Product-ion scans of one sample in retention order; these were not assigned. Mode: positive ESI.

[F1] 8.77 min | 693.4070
89.062 68%; 133.094 85%; 380.231 56%; 432.225 57%; 515.365 82%; 621.442 48%; 652.313 100%; 652.332 51%; 653.321 55%; 677.211 47%

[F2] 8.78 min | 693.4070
177.115 61%; 189.073 100%; 373.211 51%; 448.262 69%; 514.791 46%; 589.780 40%; 607.680 48%; 649.417 62%; 653.095 46%; 675.444 42%

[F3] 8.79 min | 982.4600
155.073 37%; 241.104 29%; 327.144 29%; 345.162 36%; 413.181 22%; 431.191 49%; 517.222 34%; 517.241 23%; 603.265 37%; 982.448 100%

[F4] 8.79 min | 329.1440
91.055 100%; 106.092 64%; 171.123 66%; 217.207 74%; 218.182 56%; 230.201 66%; 248.239 53%; 270.027 59%; 272.244 100%; 283.100 84%

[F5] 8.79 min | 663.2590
161.124 5%; 197.122 5%; 343.132 100%; 343.147 18%; 344.140 6%; 346.174 5%; 364.135 5%; 551.032 5%; 608.777 7%; 632.338 6%

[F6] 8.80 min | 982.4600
155.071 40%; 241.107 23%; 327.140 19%; 345.154 51%; 413.181 33%; 431.191 55%; 499.218 17%; 517.235 41%; 603.272 39%; 982.453 100%

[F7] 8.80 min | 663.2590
162.097 14%; 229.204 14%; 335.191 17%; 343.132 100%; 344.143 14%; 344.155 20%; 345.128 16%; 469.335 15%; 602.426 16%; 631.314 18%

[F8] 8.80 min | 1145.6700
305.087 60%; 372.267 68%; 606.981 48%; 678.641 50%; 769.292 100%; 776.235 56%; 824.226 52%; 868.160 60%; 1109.870 52%; 1120.567 70%

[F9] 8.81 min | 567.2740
425.273 4%; 447.255 9%; 507.273 100%; 508.274 31%; 508.298 6%; 525.354 8%; 526.350 5%; 526.367 16%

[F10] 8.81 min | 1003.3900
195.005 2%; 337.211 2%; 595.327 6%; 747.399 2%; 777.700 3%; 781.779 2%; 795.971 3%; 927.901 2%; 943.974 2%; 1003.382 100%

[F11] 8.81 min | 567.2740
214.125 7%; 463.293 4%; 507.274 100%; 508.283 23%; 509.241 6%; 521.308 9%; 526.362 17%; 526.388 10%

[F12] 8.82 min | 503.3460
179.148 66%; 219.180 61%; 237.190 53%; 261.154 51%; 317.134 69%; 317.147 89%; 349.166 80%; 363.184 95%; 425.349 78%; 485.362 100%

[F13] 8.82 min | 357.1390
96.093 64%; 135.057 70%; 158.054 100%; 202.178 70%; 224.176 75%; 233.119 64%; 267.154 98%; 276.190 79%; 282.278 64%; 315.079 81%

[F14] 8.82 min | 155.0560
75.029 6%; 77.041 9%; 115.051 37%; 115.058 40%; 127.054 75%; 128.064 100%; 129.069 37%; 151.060 5%; 152.058 20%; 153.070 73%

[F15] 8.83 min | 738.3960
77.977 23%; 140.069 20%; 192.136 28%; 222.083 20%; 333.228 25%; 596.237 22%; 639.993 100%; 675.268 32%; 692.276 23%; 695.890 72%

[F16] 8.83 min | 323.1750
143.085 73%; 144.090 100%; 185.132 14%; 186.138 15%; 196.120 10%; 203.147 9%; 213.124 13%; 214.130 41%; 214.142 26%; 231.106 9%

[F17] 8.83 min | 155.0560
77.042 16%; 115.056 89%; 127.055 76%; 127.061 24%; 128.064 100%; 129.067 20%; 141.064 13%; 152.061 31%; 152.068 17%; 153.072 85%

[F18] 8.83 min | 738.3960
399.115 25%; 483.281 28%; 565.084 23%; 606.103 33%; 616.964 30%; 698.555 18%; 710.204 18%; 715.690 21%; 721.404 31%; 738.390 100%

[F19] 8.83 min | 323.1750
131.088 4%; 143.087 51%; 144.091 100%; 145.096 8%; 185.139 5%; 186.136 25%; 195.069 4%; 213.128 10%; 214.132 37%

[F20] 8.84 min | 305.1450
119.088 18%; 129.070 30%; 136.937 31%; 143.085 31%; 155.083 36%; 156.093 20%; 157.103 19%; 185.135 41%; 185.149 21%; 213.130 100%

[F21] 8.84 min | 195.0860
152.075 9%; 165.070 100%; 166.080 9%; 179.086 18%; 180.092 25%; 180.100 14%

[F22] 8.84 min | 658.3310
374.198 5%; 475.232 4%; 490.254 5%; 539.984 7%; 578.279 4%; 620.248 4%; 628.365 4%; 636.328 4%; 636.841 5%; 658.338 100%

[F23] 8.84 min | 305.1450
143.086 64%; 155.086 100%; 177.131 45%; 178.115 47%; 185.133 58%; 195.120 92%; 213.126 73%; 213.136 38%; 214.129 38%; 244.174 36%

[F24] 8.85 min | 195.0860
152.063 6%; 165.070 100%; 166.075 5%; 166.084 6%; 167.088 11%; 179.085 17%; 180.082 6%; 180.095 9%; 181.090 8%

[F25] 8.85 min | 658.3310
89.060 3%; 224.062 3%; 233.163 4%; 317.120 3%; 430.229 7%; 434.365 3%; 611.277 3%; 636.326 5%; 636.653 4%; 658.337 100%

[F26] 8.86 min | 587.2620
107.051 15%; 135.082 100%; 135.090 31%; 227.110 20%; 267.136 75%; 314.188 14%; 361.180 22%; 493.238 17%; 494.253 22%; 587.258 21%

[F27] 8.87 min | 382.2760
89.059 51%; 89.066 50%; 133.083 23%; 203.142 38%; 231.130 19%; 231.141 100%; 263.169 52%; 291.159 18%; 319.197 14%; 341.208 19%

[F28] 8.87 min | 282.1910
185.126 85%; 210.136 60%; 224.143 50%; 225.137 63%; 225.146 100%; 239.170 54%; 251.085 68%; 253.183 47%; 266.103 51%; 266.121 78%

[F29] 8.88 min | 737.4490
302.134 91%; 444.263 46%; 471.381 73%; 526.273 44%; 555.216 46%; 582.343 100%; 597.182 46%; 613.357 51%; 654.243 45%; 657.051 44%

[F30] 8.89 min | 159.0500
89.037 6%; 91.058 24%; 115.057 100%; 116.061 30%; 116.069 9%; 128.067 10%; 129.069 8%; 141.072 15%; 144.053 36%; 144.062 23%

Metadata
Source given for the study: cover crops
Preparation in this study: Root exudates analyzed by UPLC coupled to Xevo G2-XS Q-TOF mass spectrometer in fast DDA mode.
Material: root exudate
Project: CoverCrop RootExudates LCMS/MS DDA
MassIVE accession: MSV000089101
